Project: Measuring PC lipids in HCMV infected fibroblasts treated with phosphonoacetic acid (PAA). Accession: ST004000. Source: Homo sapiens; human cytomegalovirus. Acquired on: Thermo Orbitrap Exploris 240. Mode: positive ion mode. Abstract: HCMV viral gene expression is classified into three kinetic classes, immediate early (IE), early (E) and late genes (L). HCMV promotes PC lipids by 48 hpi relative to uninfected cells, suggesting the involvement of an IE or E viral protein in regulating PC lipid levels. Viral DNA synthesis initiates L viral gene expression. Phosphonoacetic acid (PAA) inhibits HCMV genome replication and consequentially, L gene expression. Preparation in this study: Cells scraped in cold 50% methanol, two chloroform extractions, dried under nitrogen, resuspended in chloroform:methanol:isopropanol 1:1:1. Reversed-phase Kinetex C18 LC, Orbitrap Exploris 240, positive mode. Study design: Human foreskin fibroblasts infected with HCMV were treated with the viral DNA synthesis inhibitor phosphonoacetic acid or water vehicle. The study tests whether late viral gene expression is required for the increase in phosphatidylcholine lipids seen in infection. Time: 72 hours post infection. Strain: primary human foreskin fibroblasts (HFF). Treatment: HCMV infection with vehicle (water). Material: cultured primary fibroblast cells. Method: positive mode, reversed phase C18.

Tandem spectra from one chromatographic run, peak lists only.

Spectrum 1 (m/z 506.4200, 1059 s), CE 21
102.128 0.899
116.107 1.000
177.883 0.754
397.342 0.723
427.380 0.856

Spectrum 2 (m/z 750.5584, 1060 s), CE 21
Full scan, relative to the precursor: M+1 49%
88.112 1.000
750.558 0.555

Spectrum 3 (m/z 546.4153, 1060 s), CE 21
76.010 0.242
82.079 0.230
85.008 0.233
156.138 1.000
213.766 0.276
268.137 0.236
299.917 0.275
466.340 0.304
535.448 0.300

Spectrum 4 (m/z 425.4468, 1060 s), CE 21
65.888 0.748
89.058 1.000
102.980 0.870
141.012 0.778
189.077 0.938
273.868 0.772

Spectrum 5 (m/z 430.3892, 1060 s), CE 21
60.081 0.180
64.977 0.095
97.111 0.075
98.984 0.101
158.964 1.000
214.800 0.069
311.292 0.065
430.390 0.084

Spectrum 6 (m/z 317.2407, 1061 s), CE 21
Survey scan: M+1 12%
53.057 0.069
102.128 1.000
142.865 0.077
215.991 0.064
268.781 0.076

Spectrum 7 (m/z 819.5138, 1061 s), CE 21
97.805 0.702
141.242 0.695
156.176 1.000
188.559 0.645
273.643 0.572
362.666 0.646

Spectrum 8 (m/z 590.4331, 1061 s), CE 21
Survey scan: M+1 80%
102.128 1.000
103.070 0.127
213.936 0.117
216.090 0.117
278.146 0.128
590.430 0.221

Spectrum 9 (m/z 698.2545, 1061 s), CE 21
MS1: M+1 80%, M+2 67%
102.128 0.324
109.847 0.193
221.084 0.705
225.043 0.226
239.095 0.290
295.105 0.346
299.061 0.237
369.122 0.248
591.073 0.223
612.159 0.241
698.254 1.000

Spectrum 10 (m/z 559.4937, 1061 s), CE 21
93.946 0.578
102.128 0.529
113.015 0.502
120.925 0.481
149.949 0.479
190.116 0.532
332.260 0.531
475.397 0.705
517.445 1.000

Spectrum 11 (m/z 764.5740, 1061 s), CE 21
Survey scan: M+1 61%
102.128 1.000
764.574 0.382

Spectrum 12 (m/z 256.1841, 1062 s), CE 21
88.076 0.006
125.107 0.006
157.080 0.005
194.009 0.046
256.184 1.000

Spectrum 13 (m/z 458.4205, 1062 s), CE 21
104.852 1.000
132.970 0.860
177.899 0.997
191.222 0.886
282.246 0.861
350.891 0.999

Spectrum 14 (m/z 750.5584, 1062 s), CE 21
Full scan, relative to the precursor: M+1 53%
88.112 1.000
89.116 0.479
213.145 0.214
436.695 0.180
595.551 0.219

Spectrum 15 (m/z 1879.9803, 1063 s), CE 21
173.340 0.722
177.399 0.849
193.743 0.841
209.363 0.745
489.606 0.834
712.052 0.802
725.930 0.768
1010.866 0.818
1290.497 1.000
1769.618 0.899

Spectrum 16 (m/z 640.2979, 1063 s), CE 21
82.956 0.175
102.128 1.000
168.141 0.151
209.771 0.156
382.745 0.141

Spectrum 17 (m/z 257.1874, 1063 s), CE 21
56.947 0.009
83.875 0.009
92.050 0.007
126.139 0.007
195.013 0.020
196.005 0.016
257.188 1.000

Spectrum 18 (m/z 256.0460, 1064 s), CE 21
88.076 0.095
125.107 0.079
194.009 0.510
256.046 1.000

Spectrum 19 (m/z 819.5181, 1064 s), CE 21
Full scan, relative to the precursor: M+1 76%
122.866 0.462
156.175 1.000
198.042 0.505
205.246 0.524
323.268 0.476
404.703 0.528
480.847 0.474
563.737 0.548
622.021 0.497

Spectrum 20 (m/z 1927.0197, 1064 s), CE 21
205.655 0.895
465.414 1.000
768.178 0.985
1016.869 0.966
1813.684 0.949

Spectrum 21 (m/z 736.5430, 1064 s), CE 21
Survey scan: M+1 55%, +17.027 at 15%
80.978 0.033
172.945 0.028
219.867 0.030
357.944 0.032
495.265 0.038
549.270 0.032
551.328 0.087
561.712 0.031
607.392 0.110
663.453 0.133
736.542 1.000

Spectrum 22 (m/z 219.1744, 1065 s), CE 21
59.950 0.020
87.110 0.026
103.017 0.022
141.943 0.024
219.174 1.000

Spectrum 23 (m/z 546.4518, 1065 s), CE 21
107.093 0.354
156.138 1.000
226.240 0.376
229.081 0.411
243.913 0.376
289.169 0.327
308.113 0.351
437.682 0.352
472.106 0.517

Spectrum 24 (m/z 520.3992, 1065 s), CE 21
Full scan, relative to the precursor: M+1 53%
102.128 1.000
132.055 0.586
132.062 0.615
491.241 0.611

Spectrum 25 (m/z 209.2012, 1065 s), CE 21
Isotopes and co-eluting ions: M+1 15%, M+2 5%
149.023 0.035
167.034 0.006
209.201 1.000

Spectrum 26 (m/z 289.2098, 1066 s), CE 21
71.029 0.132
71.840 0.124
75.369 0.117
79.780 0.118
85.082 0.146
85.309 0.154
88.112 1.000
273.409 0.121

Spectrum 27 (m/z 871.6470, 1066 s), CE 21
139.098 0.097
209.201 1.000
449.071 0.098
613.404 0.098
679.690 0.105

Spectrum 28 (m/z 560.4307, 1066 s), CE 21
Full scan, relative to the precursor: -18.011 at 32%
170.154 1.000
231.911 0.368
483.337 0.377
490.497 0.411
503.486 0.420

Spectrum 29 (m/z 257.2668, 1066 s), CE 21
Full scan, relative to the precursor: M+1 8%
50.933 0.010
78.062 0.010
156.910 0.007
194.009 0.010
195.013 0.021
196.005 0.012
257.267 1.000

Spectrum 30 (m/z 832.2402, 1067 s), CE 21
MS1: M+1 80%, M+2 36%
170.154 0.088
221.085 0.172
239.095 0.095
281.052 0.124
289.021 0.063
297.218 0.062
299.062 0.186
341.018 0.085
355.070 0.664
415.038 0.093
503.109 0.075
532.533 0.065
617.150 0.071
832.240 1.000

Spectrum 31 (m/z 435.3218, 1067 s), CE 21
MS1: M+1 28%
90.742 0.348
91.618 0.503
113.741 0.358
126.555 0.348
146.812 0.423
179.464 0.381
300.813 0.399
435.325 1.000

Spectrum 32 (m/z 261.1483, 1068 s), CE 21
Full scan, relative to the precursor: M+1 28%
66.935 1.000

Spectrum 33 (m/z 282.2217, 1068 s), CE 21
103.983 0.038
108.077 0.038
282.222 1.000

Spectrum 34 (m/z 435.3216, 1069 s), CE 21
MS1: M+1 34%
149.024 1.000
243.183 0.678
338.701 0.798
353.151 0.692
391.284 0.808

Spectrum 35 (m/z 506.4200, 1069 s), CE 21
62.887 0.517
78.061 0.471
102.128 1.000
125.071 0.610
206.763 0.466
421.369 0.552

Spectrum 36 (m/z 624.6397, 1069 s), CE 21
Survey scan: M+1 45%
88.112 1.000
105.926 0.174
173.023 0.165
382.390 0.159
484.288 0.171
513.255 0.381
538.534 0.187
550.894 0.190

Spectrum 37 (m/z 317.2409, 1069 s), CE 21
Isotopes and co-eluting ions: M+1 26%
102.128 1.000
153.808 0.082
211.065 0.072

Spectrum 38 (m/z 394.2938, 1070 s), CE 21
103.876 0.263
104.052 0.295
110.931 0.332
149.023 0.513
150.026 0.439
173.055 0.302
182.084 0.301
195.122 0.331
209.117 1.000
255.997 0.305
321.211 0.359
377.196 0.327
379.431 0.300

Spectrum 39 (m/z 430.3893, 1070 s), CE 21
60.081 0.243
64.912 0.067
64.977 0.167
98.984 0.084
133.915 0.063
158.964 1.000
184.964 0.090
198.109 0.073
202.017 0.068
311.293 0.084
373.891 0.095
430.390 0.093

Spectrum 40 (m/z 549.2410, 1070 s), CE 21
66.198 0.936
69.320 0.865
75.590 0.868
79.290 0.937
79.454 0.800
92.706 0.922
105.348 0.925
117.714 0.894
121.687 0.990
146.211 0.797
185.242 0.811
197.957 0.823
287.265 0.902
416.470 1.000

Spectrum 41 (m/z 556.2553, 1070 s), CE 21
61.093 0.370
64.977 0.331
89.060 0.480
123.963 0.312
133.086 0.529
142.080 0.390
149.023 0.599
248.795 0.349
278.103 0.418
556.255 1.000

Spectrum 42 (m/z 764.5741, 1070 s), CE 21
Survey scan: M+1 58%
102.128 1.000
764.574 0.397

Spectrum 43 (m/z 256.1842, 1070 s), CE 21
125.107 0.007
174.106 0.006
194.009 0.047
256.184 1.000

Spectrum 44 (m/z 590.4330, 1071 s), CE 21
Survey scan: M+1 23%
78.078 0.130
102.128 1.000
144.080 0.128
199.023 0.142
224.088 0.128
227.146 0.129
351.722 0.127
376.348 0.127
533.709 0.130
590.431 0.326

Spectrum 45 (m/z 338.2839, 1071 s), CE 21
256.263 0.805
303.305 0.082
321.316 0.144
338.286 1.000

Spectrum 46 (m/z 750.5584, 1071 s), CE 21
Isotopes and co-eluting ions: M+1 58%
88.112 1.000
750.558 0.500

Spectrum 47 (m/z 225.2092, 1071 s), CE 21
88.112 0.162
100.112 0.780
102.128 1.000
143.118 0.076

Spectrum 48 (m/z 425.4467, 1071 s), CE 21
64.977 0.813
202.090 1.000
314.087 0.577

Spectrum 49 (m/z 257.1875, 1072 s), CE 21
104.123 0.008
195.013 0.019
196.004 0.010
257.187 1.000

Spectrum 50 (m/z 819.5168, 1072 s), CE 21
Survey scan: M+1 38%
99.431 0.420
117.343 0.428
119.094 0.412
156.176 1.000
283.665 0.447
574.123 0.452

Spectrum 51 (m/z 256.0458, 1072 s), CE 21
194.009 0.673
256.046 1.000

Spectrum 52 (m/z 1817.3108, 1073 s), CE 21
158.632 0.851
179.037 0.950
282.078 0.811
464.583 0.914
884.434 0.847
1085.342 0.972
1611.469 1.000

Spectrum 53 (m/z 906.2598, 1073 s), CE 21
152.818 0.143
325.149 0.142
336.871 0.157
355.070 0.408
429.089 0.281
734.735 0.157
815.145 0.156
897.364 0.142
906.257 1.000

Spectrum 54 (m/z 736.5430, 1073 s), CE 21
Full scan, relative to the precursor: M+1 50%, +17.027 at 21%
112.962 0.026
217.189 0.027
253.091 0.025
319.727 0.028
349.116 0.028
354.431 0.027
463.264 0.027
495.267 0.047
543.678 0.032
551.329 0.089
607.391 0.102
637.997 0.030
663.454 0.165
736.542 1.000

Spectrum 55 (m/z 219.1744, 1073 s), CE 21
114.923 0.023
170.850 0.020
170.941 0.026
177.091 0.025
219.174 1.000

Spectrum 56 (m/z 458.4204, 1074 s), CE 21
67.988 0.701
99.119 0.727
100.980 0.757
141.006 0.769
148.918 0.757
173.943 0.851
175.828 0.897
250.244 0.757
303.797 1.000

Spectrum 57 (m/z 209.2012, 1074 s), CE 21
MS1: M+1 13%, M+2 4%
149.023 0.045
167.034 0.008
209.201 1.000

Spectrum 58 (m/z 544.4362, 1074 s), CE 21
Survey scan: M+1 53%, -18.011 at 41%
130.834 0.586
134.152 0.608
135.080 0.637
154.159 0.664
227.083 1.000
395.913 0.643

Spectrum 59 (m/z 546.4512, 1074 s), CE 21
64.977 0.314
67.000 0.246
106.002 0.233
142.984 0.234
156.138 1.000
177.112 0.317
308.259 0.233
309.114 0.262
351.905 0.282

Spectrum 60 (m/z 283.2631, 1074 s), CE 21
73.062 0.053
89.060 0.082
152.012 0.056
177.913 0.054
283.263 1.000

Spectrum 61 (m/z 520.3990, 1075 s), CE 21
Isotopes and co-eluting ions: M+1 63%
95.987 0.793
102.128 1.000
202.132 0.700
212.163 0.708
280.740 0.688
509.158 0.738

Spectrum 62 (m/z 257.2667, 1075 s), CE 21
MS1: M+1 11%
66.026 0.008
88.076 0.010
195.013 0.034
196.004 0.011
203.085 0.045
248.755 0.008
257.267 1.000

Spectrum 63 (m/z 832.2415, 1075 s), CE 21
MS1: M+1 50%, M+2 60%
132.138 0.047
221.084 0.144
239.096 0.060
255.780 0.054
275.131 0.056
281.051 0.048
299.062 0.141
355.070 0.475
359.028 0.081
368.391 0.049
415.039 0.094
429.089 0.059
554.513 0.051
832.238 1.000

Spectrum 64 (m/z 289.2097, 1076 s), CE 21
59.009 0.108
85.948 0.098
88.112 1.000
133.921 0.118
165.872 0.111
278.215 0.110

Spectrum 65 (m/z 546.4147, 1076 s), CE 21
156.138 1.000
198.846 0.327
308.868 0.312
378.974 0.301

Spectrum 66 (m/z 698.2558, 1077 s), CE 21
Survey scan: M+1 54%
101.913 0.190
185.193 0.201
221.084 0.439
239.095 0.290
244.102 0.180
251.906 0.190
295.103 0.422
299.065 0.197
369.122 0.345
459.160 0.193
604.304 0.202
698.254 1.000

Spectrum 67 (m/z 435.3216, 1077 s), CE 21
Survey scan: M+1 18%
76.965 0.215
114.978 0.259
181.995 0.237
294.707 0.257
417.030 0.270
435.325 1.000

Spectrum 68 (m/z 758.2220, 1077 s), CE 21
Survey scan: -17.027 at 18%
149.045 0.117
221.085 0.119
225.043 0.074
239.095 0.053
281.051 0.192
299.062 0.307
341.018 0.106
355.070 0.163
359.029 0.151
415.036 0.134
429.089 0.097
503.106 0.110
627.081 0.032
758.222 1.000

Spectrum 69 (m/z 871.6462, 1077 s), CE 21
111.886 0.127
209.201 1.000
270.772 0.145
388.111 0.134
811.284 0.146
871.635 0.192

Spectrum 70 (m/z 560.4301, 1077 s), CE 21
85.967 0.320
91.895 0.364
103.137 0.346
158.964 0.360
170.154 1.000
176.020 0.348
176.908 0.376
241.045 0.426
518.206 0.364
518.447 0.437

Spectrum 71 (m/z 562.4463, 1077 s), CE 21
88.112 1.000
277.133 0.202
455.744 0.227
523.433 0.212

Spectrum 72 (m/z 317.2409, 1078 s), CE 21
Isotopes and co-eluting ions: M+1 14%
102.128 1.000
103.042 0.073
115.904 0.078
138.133 0.072
197.791 0.080
203.780 0.082
230.814 0.089

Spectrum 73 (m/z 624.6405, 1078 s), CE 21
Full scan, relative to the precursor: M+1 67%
88.112 1.000
113.996 0.070
138.058 0.065
177.980 0.065
221.084 0.112
250.786 0.066
265.324 0.069
295.103 0.076
299.306 0.094
431.180 0.073
513.257 0.069
537.532 0.135
565.565 0.110
624.635 0.607

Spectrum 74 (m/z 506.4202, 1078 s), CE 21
67.043 0.490
88.112 0.571
102.128 0.804
116.107 1.000
317.897 0.552

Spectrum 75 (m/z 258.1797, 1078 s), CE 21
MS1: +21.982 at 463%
52.917 0.038
83.034 0.041
91.990 0.035
196.005 0.094
198.185 0.047
258.179 1.000

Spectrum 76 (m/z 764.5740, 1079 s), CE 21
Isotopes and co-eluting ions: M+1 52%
102.128 1.000
764.574 0.367

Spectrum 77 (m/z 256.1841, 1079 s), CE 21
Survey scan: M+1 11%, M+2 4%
88.076 0.005
125.107 0.010
194.009 0.040
256.184 1.000

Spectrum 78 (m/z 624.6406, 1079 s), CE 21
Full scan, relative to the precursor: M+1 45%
88.112 1.000
214.091 0.179
287.206 0.178
513.256 0.447
538.541 0.191
538.922 0.160
566.570 0.264
571.307 0.190

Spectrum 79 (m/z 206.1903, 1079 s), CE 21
86.905 0.051
107.089 0.046
113.943 0.047
116.053 0.054
125.107 0.143
206.190 1.000

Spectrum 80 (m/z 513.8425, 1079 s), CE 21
55.890 1.000
90.961 0.843
175.164 0.898
224.884 0.970
279.244 0.942
433.453 0.882
493.901 0.857

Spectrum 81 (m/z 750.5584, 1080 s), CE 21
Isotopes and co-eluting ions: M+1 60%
88.112 1.000
750.558 0.571

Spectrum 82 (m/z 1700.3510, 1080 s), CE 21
183.038 0.854
239.797 0.785
313.804 0.817
319.096 0.812
384.571 0.859
443.637 0.810
530.333 0.858
552.574 0.844
562.542 0.766
716.591 0.931
935.328 0.982
1026.892 0.920
1599.097 1.000

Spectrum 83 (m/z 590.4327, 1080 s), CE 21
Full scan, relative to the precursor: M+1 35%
102.128 1.000
249.111 0.158
374.019 0.128
590.433 0.305

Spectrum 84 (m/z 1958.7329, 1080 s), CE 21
176.268 0.956
180.861 0.963
210.837 0.812
218.507 0.801
234.763 0.941
563.565 0.944
771.040 1.000
1187.755 0.913

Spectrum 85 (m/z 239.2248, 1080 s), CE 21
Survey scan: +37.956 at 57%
89.060 0.066
102.128 1.000
239.225 0.069

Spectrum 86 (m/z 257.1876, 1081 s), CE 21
63.027 0.008
84.944 0.009
192.769 0.008
195.013 0.030
196.005 0.014
212.890 0.008
219.121 0.009
220.084 0.010
257.188 1.000

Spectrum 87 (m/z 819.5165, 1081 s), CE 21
105.401 0.417
113.124 0.554
114.431 0.424
156.175 1.000
261.638 0.460
544.576 0.404

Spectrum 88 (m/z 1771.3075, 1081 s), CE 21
571.310 0.727
607.850 0.691
1128.557 0.859
1362.319 1.000

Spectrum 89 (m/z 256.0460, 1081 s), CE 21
125.107 0.077
157.079 0.075
194.009 0.595
256.046 1.000

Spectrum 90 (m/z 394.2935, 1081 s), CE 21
51.939 0.226
71.085 0.237
150.027 0.345
151.027 0.252
184.009 0.236
209.117 1.000
243.966 0.252

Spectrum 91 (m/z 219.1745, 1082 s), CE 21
77.916 0.020
219.174 1.000
